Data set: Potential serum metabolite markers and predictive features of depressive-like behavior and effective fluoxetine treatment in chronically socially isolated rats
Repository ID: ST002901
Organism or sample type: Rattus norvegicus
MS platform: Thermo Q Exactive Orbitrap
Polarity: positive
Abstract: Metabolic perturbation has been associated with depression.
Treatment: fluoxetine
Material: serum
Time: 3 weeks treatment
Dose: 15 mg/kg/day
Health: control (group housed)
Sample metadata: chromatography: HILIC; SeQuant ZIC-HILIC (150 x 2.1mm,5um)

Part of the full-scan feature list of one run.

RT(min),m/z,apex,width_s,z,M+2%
17.25,170.117,2.7e4,129,-,-
17.25,135.087,2.6e4,145,-,-
17.25,201.072,2.6e4,37,-,-
17.25,77.091,2.5e4,155,-,-
17.25,101.073,1.9e4,53,-,-
17.31,177.061,5.2e5,20,1,-
17.31,144.149,1.6e5,13,-,-
17.31,233.021,1.3e5,16,-,-
17.31,319.105,1.2e5,13,-,-
17.31,331.132,1.0e5,13,-,-
17.31,211.141,6.8e4,16,-,-
17.31,341.087,4.2e4,17,-,-
17.31,729.851,3.8e4,13,-,-
17.31,133.086,3.7e4,17,-,-
17.31,115.094,3.7e4,17,-,-
17.31,196.126,3.4e4,27,-,-
17.31,137.107,3.2e4,89,-,-
17.31,163.116,3.0e4,102,-,-
17.31,146.117,2.5e4,235,-,-
17.31,83.044,2.1e4,20,-,-
17.31,121.084,2.0e4,126,-,-
17.36,90.055,1.5e6,20,-,-
17.36,76.039,3.3e5,208,-,-
17.36,162.076,1.8e5,93,-,-
17.36,180.086,1.1e5,53,-,-
17.36,113.071,7.9e4,119,-,-
17.36,83.040,5.8e4,23,-,-
17.36,554.328,3.8e4,20,-,-
17.36,152.026,3.8e4,33,-,-
17.36,159.113,3.8e4,135,-,-
17.36,139.086,3.7e4,139,-,-
17.36,633.317,3.6e4,33,-,-
17.36,133.063,2.6e4,76,-,-
17.36,117.066,2.4e4,142,-,-
17.36,71.013,2.2e4,46,-,-
17.36,166.097,2.1e4,172,-,-
17.42,132.102,1.3e6,33,-,-
17.42,144.982,7.3e5,33,-,-
17.42,74.060,6.9e5,70,-,-
17.42,114.066,6.4e5,86,1,-
17.42,244.129,1.4e5,17,-,-
17.42,153.113,1.0e5,13,-,-
17.42,217.104,3.4e4,76,-,-
17.42,139.123,2.2e4,162,-,-
17.48,128.070,8.2e5,13,-,-
17.48,130.159,6.5e5,63,-,-
17.48,138.055,4.8e4,443,-,-
17.48,178.071,3.6e4,109,-,-
17.48,352.320,3.3e4,168,-,-
17.48,153.033,2.4e4,135,-,-
17.48,497.342,1.9e4,23,-,-
17.48,362.180,1.9e4,112,-,-
17.48,109.071,1.9e4,46,-,-
17.48,147.076,1.9e4,23,-,-
17.53,195.160,9.4e4,17,-,-
17.53,213.098,6.6e4,23,-,-
17.53,112.099,4.1e4,17,-,-
17.53,122.547,2.5e4,37,-,-
17.53,130.122,1.9e4,27,-,-
17.59,260.171,3.3e4,23,-,-
17.64,158.081,2.5e4,158,-,-
17.70,90.055,1.3e6,27,-,-
17.70,128.070,8.6e5,59,1,-
17.70,114.066,6.1e5,30,-,-
17.70,145.097,8.2e4,17,-,-
17.70,164.092,4.9e4,129,-,-
17.70,238.082,2.2e4,116,-,-
17.70,171.076,1.9e4,83,-,-
17.75,163.107,5.6e5,17,-,-
17.75,170.165,1.4e5,13,-,-
17.75,246.133,4.8e4,116,-,-
17.75,240.101,2.8e4,33,-,-
17.75,136.048,2.5e4,73,-,-
17.75,89.060,1.9e4,33,-,-
17.81,81.042,3.3e4,142,-,-
17.81,143.081,3.0e4,211,-,-
17.81,380.255,2.1e4,43,-,-
17.86,246.156,5.8e4,13,-,-
17.86,137.071,3.5e4,129,-,-
17.86,204.123,2.1e4,23,-,-
17.86,196.004,2.1e4,37,-,-
17.92,151.625,6.6e5,20,2,-
17.92,302.243,3.3e4,13,-,-
17.97,189.134,2.3e5,17,-,-
17.97,295.149,2.2e5,23,1,-
17.97,156.138,4.6e4,426,-,-
17.97,317.131,3.4e4,27,-,-
17.97,119.060,2.3e4,410,-,-
17.97,236.164,1.9e4,138,-,-
18.03,142.122,5.7e4,479,-,-
18.03,190.979,2.6e4,49,-,-
18.03,192.102,2.3e4,198,-,-
18.03,86.023,2.2e4,162,-,-
18.03,108.057,2.0e4,158,-,-
18.08,60.045,2.4e5,27,-,-
18.08,70.065,2.1e5,30,-,-
18.08,276.166,1.2e5,17,-,-
18.08,140.068,7.2e4,221,-,-
18.08,189.073,7.1e4,129,-,-
18.08,124.076,5.6e4,168,-,-
18.08,123.091,5.1e4,33,-,-
18.08,236.083,4.6e4,439,-,-
18.08,154.086,3.4e4,188,-,-
18.08,187.108,3.0e4,93,-,-
18.08,155.081,3.0e4,205,-,-
18.08,167.998,2.2e4,56,-,-
18.08,235.089,1.9e4,20,-,-
18.08,362.926,1.8e4,30,-,-
18.14,88.076,1.1e6,63,-,-
18.14,146.165,8.8e5,73,-,-
18.14,331.147,7.7e5,13,1,-
18.14,291.154,5.6e5,13,-,-
18.14,232.140,4.5e5,13,-,-
18.14,146.081,2.8e5,115,-,-
18.14,353.129,1.4e5,17,-,-
18.14,317.179,1.1e5,13,-,-
18.14,273.144,7.9e4,17,-,-
18.14,239.097,3.9e4,79,-,-
18.14,98.096,2.6e4,221,-,-
18.14,272.171,2.5e4,60,-,-
18.14,171.113,1.9e4,112,-,-
18.19,139.098,6.8e5,20,1,-
18.19,122.071,5.8e4,23,-,-
18.19,112.039,2.6e4,79,-,-
18.25,130.159,7.1e5,16,-,-
18.25,114.066,5.8e5,66,-,-
18.25,86.060,2.0e5,403,-,-
18.25,238.086,7.0e4,426,-,-
18.25,88.050,4.6e4,142,-,-
18.25,221.092,3.0e4,215,-,-
18.25,74.094,2.2e4,36,-,-
18.25,101.061,1.9e4,116,-,-
18.30,74.060,6.8e5,79,1,-
18.30,60.056,3.5e5,539,-,-
18.30,61.029,2.0e5,284,-,-
18.30,128.082,3.5e4,172,-,-
18.36,144.982,7.8e5,112,-,-
18.36,141.113,3.3e5,89,1,-
18.36,325.160,9.5e4,13,-,-
18.36,83.068,7.8e4,33,-,-
18.36,138.091,6.1e4,873,-,-
18.36,122.547,3.3e4,30,-,-
18.36,210.057,2.8e4,96,-,-
18.36,189.046,2.8e4,281,-,-
18.36,180.102,2.8e4,155,-,-
18.36,222.148,2.5e4,288,-,-
18.36,394.300,2.3e4,50,-,-
18.36,118.122,2.2e4,26,-,-
18.36,138.066,2.2e4,400,-,-
18.36,376.320,2.0e4,40,-,-
18.36,71.013,1.9e4,99,-,-
18.36,383.330,1.9e4,126,-,-
18.36,83.075,1.9e4,46,-,-
18.41,144.081,3.1e4,188,-,-
18.41,164.920,2.8e4,149,-,-
18.41,121.065,2.1e4,129,-,-
18.41,75.057,1.9e4,231,-,-
18.47,88.076,1.2e6,23,-,-
18.47,90.055,1.2e6,30,-,-
18.47,61.040,8.7e5,559,1,-
18.47,206.152,4.6e5,26,2,-
18.47,60.045,2.6e5,63,-,-
18.47,248.160,1.2e5,16,-,-
18.47,202.191,6.6e4,16,-,-
18.47,250.177,5.4e4,135,-,-
18.47,204.134,5.3e4,13,-,-
18.47,154.050,3.7e4,185,-,-
18.47,240.101,2.8e4,23,-,-
18.47,134.060,2.6e4,337,-,-
18.47,133.063,2.2e4,33,-,-
18.52,132.102,1.3e6,66,-,-
18.52,161.128,9.8e4,13,-,-
18.52,106.045,5.4e4,643,-,-
18.52,83.040,3.9e4,49,-,-
18.52,201.073,2.1e4,56,-,-
18.58,246.156,6.6e4,13,-,-
18.63,147.113,2.4e5,43,-,-
18.63,238.115,2.9e4,542,-,-
18.69,90.055,1.1e6,56,-,-
18.69,90.091,8.0e5,880,-,-
18.69,128.070,5.5e5,99,-,-
18.69,125.015,4.2e5,505,1,-
18.69,156.149,1.9e5,13,-,-
18.69,238.109,6.6e4,145,-,-
18.69,167.045,4.3e4,172,-,-
18.69,172.144,4.2e4,26,-,-
18.69,163.031,3.8e4,420,-,-
18.69,218.149,3.7e4,13,-,-
18.69,151.086,2.9e4,165,-,-
18.69,115.054,2.1e4,66,-,-
18.74,130.134,3.1e5,16,-,-
18.74,70.065,2.0e5,86,-,-
18.74,113.107,7.8e4,16,-,-
18.74,238.111,7.2e4,545,-,-
18.74,275.171,5.9e4,13,-,-
18.74,100.079,2.7e4,26,-,-
18.74,294.938,2.1e4,36,-,-
18.80,126.102,1.0e6,16,1,-
18.80,125.107,1.2e5,794,-,-
18.80,158.964,1.1e5,168,-,-
18.80,136.076,5.6e4,568,-,-
18.80,146.060,3.8e4,456,-,-
18.80,184.144,1.9e4,69,-,-
18.85,117.138,6.0e5,30,1,-
18.85,109.076,2.6e5,16,-,-
18.85,129.138,2.2e5,205,-,-
18.85,90.977,2.2e5,334,-,-
18.85,135.003,1.3e5,152,-,-
18.85,147.168,9.3e4,158,-,-
18.85,80.948,7.1e4,109,-,-
18.85,216.922,4.3e4,115,-,-
18.85,270.977,3.5e4,63,-,-
18.85,168.077,2.3e4,403,-,-
18.91,234.144,4.3e4,13,-,-
19.02,146.165,1.2e6,165,-,-
19.02,84.081,1.1e6,115,-,-
19.02,130.159,7.3e5,30,-,-
19.02,76.039,2.4e5,142,-,-
19.02,61.029,2.1e5,69,-,-
19.02,226.951,1.1e5,334,-,-
19.02,252.126,8.8e4,13,-,-
19.02,89.071,7.4e4,572,-,-
19.02,239.097,4.2e4,149,-,-
19.02,143.154,3.9e4,17,-,-
19.02,168.065,3.8e4,373,-,-
19.02,126.128,3.6e4,26,-,-
19.02,226.164,3.2e4,112,-,-
19.02,150.091,2.5e4,208,-,-
19.02,178.086,2.2e4,116,-,-
19.02,147.076,2.0e4,72,-,-
19.02,125.043,1.9e4,99,-,-
19.02,124.082,1.9e4,115,-,-
19.07,226.080,3.0e5,615,-,-
19.07,317.217,5.1e4,17,-,-
19.07,172.133,2.3e4,139,-,-
19.13,874.447,3.8e5,20,2,-
19.13,874.196,2.1e5,23,2,-
19.13,238.089,7.6e4,53,-,-
19.13,880.194,3.0e4,26,-,-
19.13,132.987,2.2e4,92,-,-
19.13,165.102,1.9e4,165,-,-
19.18,188.175,1.5e6,13,1,-
19.18,171.149,5.1e5,562,-,-
19.18,225.087,1.2e5,556,-,-
19.18,112.112,7.7e4,241,-,-
19.18,275.171,5.7e4,13,-,-
19.18,879.941,4.0e4,20,2,-
19.18,148.097,3.0e4,241,-,-
19.24,174.112,2.2e4,429,-,-
19.24,83.076,2.1e4,33,-,-
19.29,223.988,1.2e5,76,-,-
19.29,83.051,5.1e4,23,-,-
19.29,195.993,3.7e4,109,-,-
19.29,238.027,2.6e4,69,-,-
19.29,155.993,2.2e4,96,-,-
19.40,232.140,8.7e4,13,-,-
19.40,165.046,2.4e4,254,-,-
19.46,130.159,6.7e5,43,-,-
19.46,252.126,5.3e4,13,-,-
19.46,141.066,3.2e4,324,-,-
19.46,167.106,1.9e4,86,-,-
19.51,74.060,5.5e5,20,-,-
19.51,107.967,4.9e4,105,-,-
19.51,218.186,2.9e4,13,-,-
19.51,238.082,2.6e4,46,-,-
19.51,82.945,2.4e4,158,-,-
19.51,118.122,1.9e4,63,-,-
19.57,131.129,1.3e5,16,-,-
19.57,204.134,4.2e4,13,-,-
19.57,123.091,3.4e4,49,-,-
19.57,134.063,2.9e4,446,-,-
19.57,113.060,2.3e4,426,-,-
19.62,83.080,4.1e4,59,-,-
19.62,161.128,3.5e4,16,-,-
19.62,213.983,2.2e4,145,-,-
19.68,90.055,8.6e5,16,-,-
19.68,215.035,2.5e5,16,-,-
19.68,136.087,1.2e5,16,-,-
19.68,96.057,3.0e4,39,-,-
19.68,112.100,2.3e4,13,-,-
19.68,121.974,2.3e4,99,-,-
19.68,184.144,2.2e4,39,-,-
19.73,113.084,2.7e5,16,-,-
19.73,217.033,9.5e4,16,-,-
19.73,285.088,9.3e4,13,-,-
19.73,68.050,4.3e4,13,-,-
19.73,134.069,4.1e4,16,-,-
19.73,126.091,3.2e4,281,-,-
19.79,188.175,1.3e6,16,1,-
19.79,112.076,4.1e4,301,-,-
19.79,201.073,1.9e4,69,-,-
19.84,83.068,7.7e4,30,-,-
19.89,103.123,7.8e5,13,1,-
19.89,87.100,4.6e4,16,-,-
19.95,90.055,6.7e5,20,-,-
19.95,128.062,2.3e4,208,-,-
20.00,159.149,1.2e5,20,-,-
20.00,83.080,3.7e4,50,-,-
20.00,167.004,3.5e4,20,-,-
20.06,139.018,1.5e6,36,1,-
20.06,122.547,3.0e5,40,-,-
20.06,102.034,2.8e5,43,-,-
20.06,222.055,2.6e5,33,1,-
20.06,180.044,2.3e5,33,-,-
20.06,97.991,1.7e5,33,-,-
20.06,193.973,1.5e5,50,-,-
20.06,70.065,1.4e5,83,-,-
20.06,186.018,1.4e5,46,-,-
20.06,213.018,9.8e4,40,-,-
20.06,167.020,6.6e4,36,-,-
20.06,312.942,5.1e4,40,-,-
20.06,299.970,4.7e4,36,-,-
20.06,207.989,4.1e4,40,-,-
20.06,143.997,4.0e4,40,-,-
20.06,123.049,3.8e4,33,-,-
20.06,241.049,3.7e4,33,-,-
20.06,102.535,3.3e4,43,-,-
20.06,143.011,3.1e4,40,-,-
20.06,326.930,3.0e4,33,-,-
20.06,125.981,3.0e4,26,-,-
20.06,184.003,2.9e4,43,-,-
20.06,200.034,2.8e4,53,-,-
20.06,269.959,2.2e4,30,-,-
20.06,202.107,2.2e4,201,-,-
20.06,188.128,2.0e4,449,-,-
20.06,242.925,2.0e4,158,-,-
20.11,104.107,1.4e6,182,-,-
20.11,84.081,1.0e6,30,-,-
20.11,130.159,7.3e5,36,-,-
20.11,125.986,6.6e5,40,-,-
20.11,60.045,3.1e5,49,-,-
20.11,102.055,2.8e5,112,-,-
20.11,61.029,2.5e5,63,-,-
20.11,140.001,1.8e5,36,-,-
20.11,171.005,1.8e5,40,-,-
20.11,227.033,1.7e5,36,-,-
20.11,296.970,1.4e5,30,-,-
20.11,186.007,8.6e4,33,-,-
20.11,97.039,8.4e4,631,-,-
20.11,185.023,8.2e4,40,-,-
20.11,174.160,7.6e4,30,-,-
20.11,168.010,6.3e4,33,-,-
20.11,84.959,5.0e4,40,-,-
20.11,212.032,4.6e4,30,-,-
20.11,310.986,4.2e4,26,-,-
20.11,200.023,4.1e4,33,-,-
20.11,225.029,4.1e4,43,-,-
20.11,175.002,2.9e4,33,-,-
20.11,294.938,2.6e4,106,-,-
20.11,362.925,2.4e4,69,-,-
20.11,101.073,2.4e4,406,-,-
20.11,163.133,2.4e4,403,-,-
20.11,238.081,2.2e4,76,-,-
20.11,62.043,2.2e4,264,-,-
20.11,98.975,2.2e4,33,-,-
20.11,370.956,2.2e4,43,-,-
20.11,237.999,1.9e4,60,-,-
20.11,234.950,1.9e4,30,-,-
20.17,227.045,2.9e4,56,-,-
20.22,255.943,6.4e4,30,-,-
20.22,142.097,4.3e4,17,-,-
20.22,323.931,2.6e4,33,-,-
20.22,157.133,2.5e4,36,-,-
20.28,81.520,3.9e4,40,-,-
20.28,83.040,3.6e4,76,-,-
20.28,111.039,2.0e4,36,-,-
20.34,340.996,4.0e4,36,-,-
20.34,123.091,2.9e4,13,-,-
20.34,264.960,2.8e4,99,-,-
20.34,154.005,2.7e4,46,-,-
20.34,125.981,2.6e4,17,-,-
20.34,288.921,2.3e4,53,-,-
20.34,127.050,2.2e4,380,-,-
20.39,84.081,9.3e5,13,-,-
20.39,132.102,7.5e5,33,-,-
20.39,90.055,6.8e5,17,-,-
20.39,103.123,4.5e5,17,-,-
20.39,114.066,4.3e5,89,-,-
20.39,160.181,8.4e4,218,-,-
20.39,189.073,6.2e4,89,-,-
20.39,124.058,4.9e4,505,-,-
20.39,220.934,4.8e4,73,-,-
20.39,158.154,4.4e4,360,-,-
20.39,252.126,3.2e4,23,-,-
20.39,215.125,2.9e4,27,-,-
20.39,181.039,2.0e4,53,-,-
20.45,104.107,1.2e6,23,-,-
20.45,74.060,4.8e5,23,-,-
20.45,114.091,3.3e5,294,-,-
20.45,152.107,2.4e4,235,-,-
20.45,164.107,2.2e4,205,-,-
20.45,632.815,1.9e4,69,-,-
20.50,212.979,2.3e4,63,-,-
20.56,101.061,2.3e4,109,-,-
20.56,167.998,2.1e4,132,-,-
20.56,83.046,1.9e4,142,-,-
20.72,83.080,3.6e4,40,-,-
20.78,238.082,2.4e4,86,-,-
20.83,274.139,3.2e4,30,-,-
20.89,64.016,7.7e5,70,-,-
